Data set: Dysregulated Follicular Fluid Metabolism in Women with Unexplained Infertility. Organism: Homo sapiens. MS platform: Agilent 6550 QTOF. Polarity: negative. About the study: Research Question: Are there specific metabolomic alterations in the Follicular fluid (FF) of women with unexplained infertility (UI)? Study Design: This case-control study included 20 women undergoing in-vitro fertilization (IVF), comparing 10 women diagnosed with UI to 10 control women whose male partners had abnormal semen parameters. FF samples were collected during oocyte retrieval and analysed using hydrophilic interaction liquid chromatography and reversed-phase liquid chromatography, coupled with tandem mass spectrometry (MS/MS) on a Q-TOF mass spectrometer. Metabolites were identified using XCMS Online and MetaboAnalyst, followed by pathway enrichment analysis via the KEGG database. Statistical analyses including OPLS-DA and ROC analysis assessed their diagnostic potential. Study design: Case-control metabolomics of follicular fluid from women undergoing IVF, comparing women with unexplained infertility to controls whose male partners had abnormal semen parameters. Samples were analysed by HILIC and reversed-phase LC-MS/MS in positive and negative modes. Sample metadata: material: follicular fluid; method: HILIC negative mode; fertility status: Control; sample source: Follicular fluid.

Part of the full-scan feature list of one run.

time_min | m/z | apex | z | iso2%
21.43 | 276.9882 | 1.1e3 | - | -
21.43 | 789.0139 | 1.1e3 | - | -
21.43 | 372.9975 | 1.1e3 | - | -
21.43 | 304.9814 | 1.1e3 | - | -
21.43 | 436.9979 | 1.1e3 | - | -
21.43 | 723.0042 | 1.0e3 | - | -
21.43 | 190.0099 | 9.9e2 | - | -
21.43 | 759.0135 | 9.6e2 | - | -
21.43 | 683.0069 | 9.5e2 | - | -
21.43 | 805.0128 | 9.5e2 | - | -
21.43 | 292.9858 | 9.4e2 | - | -
21.43 | 412.9929 | 8.4e2 | - | -
21.43 | 318.0557 | 7.8e2 | - | -
21.43 | 422.9907 | 7.5e2 | - | -
21.44 | 927.0273 | 1.2e3 | - | -
21.44 | 951.0256 | 1.1e3 | - | -
21.44 | 929.0268 | 1.1e3 | - | -
21.44 | 530.2011 | 1.1e3 | - | -
21.44 | 286.9907 | 1.1e3 | - | -
21.44 | 502.2033 | 1.0e3 | - | -
21.44 | 763.0031 | 1.0e3 | - | -
21.44 | 637.0024 | 9.1e2 | - | -
21.44 | 567.0043 | 8.9e2 | - | -
21.44 | 553.0010 | 8.7e2 | - | -
21.44 | 502.9956 | 8.3e2 | - | -
21.44 | 910.0291 | 8.2e2 | - | -
21.44 | 608.9960 | 8.0e2 | - | -
21.44 | 442.0965 | 7.4e2 | - | -
21.51 | 923.0284 | 1.1e3 | - | -
21.51 | 901.0238 | 1.1e3 | - | -
21.51 | 188.9937 | 1.1e3 | - | -
21.51 | 691.0099 | 1.1e3 | - | -
21.51 | 218.9843 | 1.1e3 | - | -
21.51 | 699.0107 | 1.1e3 | - | -
21.51 | 208.9801 | 1.1e3 | - | -
21.51 | 785.0178 | 1.0e3 | - | -
21.51 | 990.0331 | 9.8e2 | - | -
21.51 | 771.0095 | 9.8e2 | - | -
21.51 | 651.0076 | 9.2e2 | - | -
21.51 | 621.0071 | 9.2e2 | - | -
21.51 | 589.0000 | 9.2e2 | - | -
21.51 | 559.0016 | 8.2e2 | - | -
21.59 | 411.1524 | 1.7e3 | - | -
21.59 | 162.9966 | 1.5e3 | - | -
21.59 | 457.1792 | 1.4e3 | - | -
21.59 | 142.9890 | 1.2e3 | - | -
21.59 | 340.9909 | 1.1e3 | - | -
21.59 | 220.9809 | 1.1e3 | - | -
21.59 | 490.9603 | 1.0e3 | - | -
21.59 | 304.9874 | 1.0e3 | - | -
21.59 | 607.0066 | 1.0e3 | - | -
21.59 | 169.0068 | 9.8e2 | - | -
21.59 | 825.0124 | 9.6e2 | - | -
21.59 | 849.0182 | 9.5e2 | - | -
21.59 | 705.0091 | 8.8e2 | - | -
21.59 | 741.0145 | 8.6e2 | - | -
21.59 | 428.9958 | 7.8e2 | - | -
21.60 | 204.9858 | 1.7e3 | - | -
21.60 | 118.9897 | 1.5e3 | - | -
21.60 | 194.9891 | 1.2e3 | - | -
21.60 | 985.0362 | 1.1e3 | - | -
21.60 | 216.9864 | 1.1e3 | - | -
21.60 | 831.0163 | 1.1e3 | - | -
21.60 | 240.9853 | 1.1e3 | - | -
21.60 | 845.0184 | 1.0e3 | - | -
21.60 | 184.9812 | 9.7e2 | - | -
21.60 | 885.0181 | 9.7e2 | - | -
21.60 | 649.0048 | 9.3e2 | - | -
21.60 | 237.1095 | 9.0e2 | - | -
21.60 | 289.0642 | 8.6e2 | - | -
21.60 | 499.0006 | 8.1e2 | - | -
21.60 | 356.9941 | 7.8e2 | - | -
21.64 | 352.9960 | 1.1e3 | - | -
21.64 | 757.0128 | 1.1e3 | - | -
21.64 | 477.2117 | 1.1e3 | - | -
21.64 | 226.9930 | 1.1e3 | - | -
21.64 | 537.2469 | 1.0e3 | - | -
21.64 | 186.9962 | 1.0e3 | - | -
21.64 | 578.9975 | 1.0e3 | - | -
21.64 | 530.9956 | 8.7e2 | - | -
21.64 | 791.0135 | 8.4e2 | - | -
21.64 | 571.0020 | 8.3e2 | - | -
21.64 | 611.0035 | 7.9e2 | - | -
21.64 | 328.9990 | 7.6e2 | - | -
21.64 | 123.8989 | 7.5e2 | - | -
21.64 | 283.1003 | 7.5e2 | - | -
21.70 | 154.9899 | 1.5e3 | - | -
21.70 | 178.9909 | 1.1e3 | - | -
21.70 | 689.0100 | 9.4e2 | - | -
21.70 | 209.0050 | 9.2e2 | - | -
21.70 | 809.0201 | 9.2e2 | - | -
21.70 | 633.0046 | 9.0e2 | - | -
21.70 | 817.0253 | 8.5e2 | - | -
21.70 | 572.9984 | 8.3e2 | - | -
21.70 | 754.9991 | 7.8e2 | - | -
21.70 | 412.9991 | 7.8e2 | - | -
21.74 | 576.4243 | 1.2e3 | - | -
21.74 | 183.0048 | 1.2e3 | - | -
21.74 | 479.2750 | 1.1e3 | - | -
21.74 | 663.0085 | 9.5e2 | - | -
21.74 | 615.0013 | 8.5e2 | - | -
21.74 | 169.8301 | 7.9e2 | - | -
21.74 | 641.0010 | 7.4e2 | - | -
21.79 | 161.0064 | 1.7e3 | - | -
21.79 | 575.4278 | 1.6e3 | - | -
21.79 | 182.9853 | 1.2e3 | - | -
21.79 | 338.9842 | 1.2e3 | - | -
21.79 | 389.1156 | 1.2e3 | - | -
21.79 | 251.0303 | 1.1e3 | - | -
21.79 | 481.2899 | 1.1e3 | - | -
21.79 | 303.1938 | 1.1e3 | - | -
21.79 | 829.0225 | 9.5e2 | - | -
21.81 | 373.0789 | 1.3e3 | - | -
21.81 | 171.0061 | 1.1e3 | - | -
21.81 | 190.9909 | 9.5e2 | - | -
21.81 | 576.9975 | 8.0e2 | - | -
21.88 | 387.0941 | 1.7e3 | - | -
21.88 | 427.0795 | 1.1e3 | - | -
21.88 | 681.0053 | 9.2e2 | - | -
21.88 | 290.9872 | 8.1e2 | - | -
21.88 | 510.9986 | 7.9e2 | - | -
21.92 | 669.0072 | 1.1e3 | - | -
21.92 | 602.4395 | 1.1e3 | - | -
21.92 | 278.9832 | 9.4e2 | - | -
21.92 | 809.0113 | 9.3e2 | - | -
21.92 | 478.9969 | 8.3e2 | - | -
21.97 | 801.0184 | 1.0e3 | - | -
21.97 | 958.0342 | 8.8e2 | - | -
21.97 | 496.9984 | 8.5e2 | - | -
21.98 | 983.0205 | 9.6e2 | - | -
21.98 | 452.9918 | 8.6e2 | - | -
21.98 | 558.9981 | 8.4e2 | - | -
21.98 | 416.9981 | 8.2e2 | - | -
21.98 | 283.1319 | 8.0e2 | - | -
21.98 | 765.0058 | 7.3e2 | - | -
22.00 | 769.0127 | 9.7e2 | - | -
22.00 | 531.2331 | 9.6e2 | - | -
22.00 | 927.0201 | 9.6e2 | - | -
22.00 | 372.9905 | 8.2e2 | - | -
22.00 | 330.0874 | 7.8e2 | - | -
22.00 | 777.0214 | 7.5e2 | - | -
22.00 | 366.9858 | 7.3e2 | - | -
22.07 | 198.8354 | 1.2e3 | - | -
22.07 | 437.0114 | 1.2e3 | - | -
22.07 | 953.0251 | 1.0e3 | - | -
22.07 | 544.9952 | 9.1e2 | - | -
22.07 | 679.0046 | 8.0e2 | - | -
22.07 | 178.9909 | 7.9e2 | - | -
22.07 | 213.0062 | 7.1e2 | - | -
22.10 | 813.0173 | 9.7e2 | - | -
22.10 | 999.0341 | 9.6e2 | - | -
22.10 | 455.1109 | 9.4e2 | - | -
22.10 | 763.0106 | 9.2e2 | - | -
22.10 | 415.1276 | 9.0e2 | - | -
22.10 | 697.0067 | 8.8e2 | - | -
22.10 | 508.9989 | 8.4e2 | - | -
22.10 | 639.0049 | 8.3e2 | - | -
22.10 | 549.0038 | 8.2e2 | - | -
22.10 | 126.0273 | 7.9e2 | - | -
22.10 | 695.0011 | 7.9e2 | - | -
22.10 | 528.2173 | 7.7e2 | - | -
22.10 | 487.0023 | 7.3e2 | - | -
22.15 | 237.0727 | 1.6e3 | - | -
22.15 | 287.1163 | 1.2e3 | - | -
22.15 | 182.9877 | 1.1e3 | - | -
22.15 | 401.1148 | 1.1e3 | - | -
22.15 | 593.0067 | 9.9e2 | - | -
22.15 | 667.0015 | 8.9e2 | - | -
22.15 | 825.0083 | 8.9e2 | - | -
22.15 | 711.0065 | 8.8e2 | - | -
22.15 | 546.9977 | 8.8e2 | - | -
22.15 | 310.9904 | 8.4e2 | - | -
22.15 | 236.0992 | 8.2e2 | - | -
22.17 | 289.0635 | 9.5e2 | - | -
22.17 | 589.0033 | 8.9e2 | - | -
22.17 | 164.8342 | 8.3e2 | - | -
22.17 | 492.9946 | 7.9e2 | - | -
22.17 | 541.0001 | 6.9e2 | - | -
22.18 | 622.9974 | 1.0e3 | - | -
22.18 | 695.0102 | 9.3e2 | - | -
22.18 | 443.1628 | 9.2e2 | - | -
22.18 | 537.2477 | 9.0e2 | - | -
22.18 | 241.0483 | 8.1e2 | - | -
22.18 | 571.0051 | 8.0e2 | - | -
22.18 | 528.9920 | 7.5e2 | - | -
22.18 | 139.0027 | 7.4e2 | - | -
22.18 | 986.0283 | 7.4e2 | - | -
22.18 | 280.9791 | 7.0e2 | - | -
22.18 | 613.0027 | 6.8e2 | - | -
22.25 | 192.9896 | 1.1e3 | - | -
22.25 | 731.0129 | 1.0e3 | - | -
22.25 | 699.0084 | 9.3e2 | - | -
22.25 | 557.0057 | 8.8e2 | - | -
22.25 | 268.9799 | 8.2e2 | - | -
22.25 | 121.0264 | 8.2e2 | - | -
22.25 | 330.0820 | 7.7e2 | - | -
22.25 | 330.9892 | 7.0e2 | - | -
22.25 | 579.0050 | 6.9e2 | - | -
22.30 | 873.0218 | 1.1e3 | - | -
22.30 | 657.0063 | 1.1e3 | - | -
22.30 | 129.0099 | 1.0e3 | - | -
22.30 | 935.0356 | 8.9e2 | - | -
22.30 | 424.0879 | 8.6e2 | - | -
22.30 | 300.9862 | 8.4e2 | - | -
22.30 | 195.8064 | 8.0e2 | - | -
22.30 | 506.9966 | 7.7e2 | - | -
22.30 | 633.0082 | 7.3e2 | - | -
22.30 | 513.0040 | 6.9e2 | - | -
22.30 | 284.9921 | 6.5e2 | - | -
22.34 | 303.1940 | 1.5e3 | - | -
22.34 | 430.9891 | 8.8e2 | - | -
22.34 | 635.0060 | 8.5e2 | - | -
22.34 | 288.9880 | 8.5e2 | - | -
22.34 | 524.9965 | 7.9e2 | - | -
22.34 | 592.9965 | 7.8e2 | - | -
22.34 | 140.9879 | 7.7e2 | - | -
22.34 | 495.0013 | 7.2e2 | - | -
22.36 | 765.0120 | 9.0e2 | - | -
22.36 | 432.9967 | 7.5e2 | - | -
22.36 | 542.1968 | 7.1e2 | - | -
22.36 | 496.9932 | 6.6e2 | - | -
22.36 | 848.0233 | 6.2e2 | - | -
22.37 | 295.1318 | 1.1e3 | - | -
22.37 | 607.0015 | 9.5e2 | - | -
22.37 | 217.0210 | 9.5e2 | - | -
22.37 | 831.0074 | 9.2e2 | - | -
22.37 | 124.9888 | 9.1e2 | - | -
22.37 | 923.0198 | 8.7e2 | - | -
22.37 | 548.9955 | 7.5e2 | - | -
22.37 | 444.9970 | 7.3e2 | - | -
22.37 | 565.0010 | 7.2e2 | - | -
22.37 | 846.0230 | 6.8e2 | - | -
22.37 | 926.0268 | 6.4e2 | - | -
22.44 | 232.9199 | 1.1e3 | - | -
22.44 | 929.0198 | 8.9e2 | - | -
22.44 | 617.0026 | 8.2e2 | - | -
22.44 | 578.9972 | 8.0e2 | - | -
22.44 | 997.0321 | 8.0e2 | 1 | -
22.44 | 132.9889 | 7.3e2 | - | -
22.46 | 643.0062 | 9.2e2 | - | -
22.46 | 383.3463 | 9.0e2 | - | -
22.46 | 993.0281 | 8.9e2 | - | -
22.46 | 639.0016 | 8.5e2 | - | -
22.46 | 665.0174 | 7.9e2 | - | -
22.46 | 495.0018 | 7.8e2 | - | -
22.46 | 558.1940 | 7.1e2 | - | -
22.46 | 528.2169 | 7.1e2 | - | -
22.46 | 470.9856 | 7.0e2 | - | -
22.50 | 737.0028 | 8.7e2 | - | -
22.50 | 309.0462 | 8.6e2 | - | -
22.50 | 609.0039 | 8.3e2 | - | -
22.50 | 621.0000 | 8.1e2 | - | -
22.50 | 566.9944 | 7.2e2 | - | -
22.51 | 813.0100 | 9.6e2 | - | -
22.51 | 771.0067 | 9.3e2 | - | -
22.51 | 213.0140 | 9.1e2 | - | -
22.51 | 759.0126 | 8.5e2 | - | -
22.51 | 710.9990 | 7.4e2 | - | -
22.53 | 375.0065 | 9.9e2 | - | -
22.53 | 388.9796 | 8.3e2 | - | -
22.55 | 278.9841 | 9.8e2 | - | -
22.55 | 266.9828 | 8.9e2 | - | -
22.55 | 763.0069 | 7.9e2 | - | -
22.55 | 352.9927 | 7.8e2 | - | -
22.58 | 253.0155 | 1.0e3 | - | -
22.58 | 889.0148 | 1.0e3 | - | -
22.58 | 528.9994 | 8.6e2 | - | -
22.58 | 484.9940 | 8.0e2 | - | -
22.58 | 448.9991 | 8.0e2 | - | -
22.58 | 645.0027 | 7.9e2 | - | -
22.58 | 466.9980 | 7.8e2 | - | -
22.58 | 546.9936 | 7.7e2 | - | -
22.58 | 628.5515 | 7.7e2 | - | -
22.58 | 939.0351 | 7.6e2 | - | -
22.58 | 542.9964 | 7.4e2 | - | -
22.58 | 328.9811 | 6.9e2 | - | -
22.58 | 618.9960 | 6.4e2 | - | -
22.65 | 190.9536 | 1.3e3 | - | -
22.65 | 815.0163 | 9.6e2 | - | -
22.65 | 401.1255 | 9.0e2 | - | -
22.65 | 943.0298 | 8.8e2 | - | -
22.65 | 368.2389 | 7.4e2 | - | -
22.65 | 569.0044 | 7.3e2 | - | -
22.65 | 377.0069 | 6.9e2 | - | -
22.69 | 957.0275 | 9.1e2 | - | -
22.69 | 679.0002 | 7.9e2 | - | -
22.69 | 146.0209 | 7.5e2 | - | -
22.70 | 613.0010 | 8.0e2 | - | -
22.70 | 647.0133 | 7.8e2 | - | -
22.70 | 256.9820 | 6.7e2 | - | -
22.70 | 307.1511 | 6.6e2 | - | -
22.72 | 899.0226 | 9.9e2 | - | -
22.72 | 750.9999 | 9.5e2 | - | -
22.72 | 370.1228 | 7.5e2 | - | -
22.72 | 845.0094 | 7.3e2 | - | -
22.72 | 472.9956 | 7.0e2 | - | -
22.72 | 372.9886 | 6.9e2 | - | -
22.72 | 463.0006 | 6.4e2 | - | -
22.74 | 897.0166 | 9.4e2 | - | -
22.74 | 596.9942 | 7.5e2 | - | -
22.75 | 480.9973 | 9.7e2 | - | -
22.75 | 639.0093 | 8.9e2 | - | -
22.75 | 999.0221 | 8.8e2 | - | -
22.75 | 627.0009 | 8.1e2 | - | -
22.75 | 717.0015 | 7.6e2 | - | -
22.75 | 595.0030 | 7.5e2 | - | -
22.75 | 288.9878 | 7.0e2 | - | -
22.75 | 904.0287 | 6.9e2 | - | -
22.75 | 504.9950 | 5.9e2 | - | -
22.80 | 119.0143 | 1.1e3 | - | -
22.80 | 839.0148 | 8.7e2 | - | -
22.80 | 663.0108 | 8.3e2 | - | -
22.80 | 304.9791 | 6.5e2 | - | -
22.80 | 918.0263 | 6.5e2 | - | -
22.85 | 830.0292 | 6.1e2 | - | -
22.87 | 927.0170 | 9.5e2 | - | -
22.87 | 508.5494 | 8.2e2 | - | -
22.90 | 957.0182 | 1.0e3 | - | -
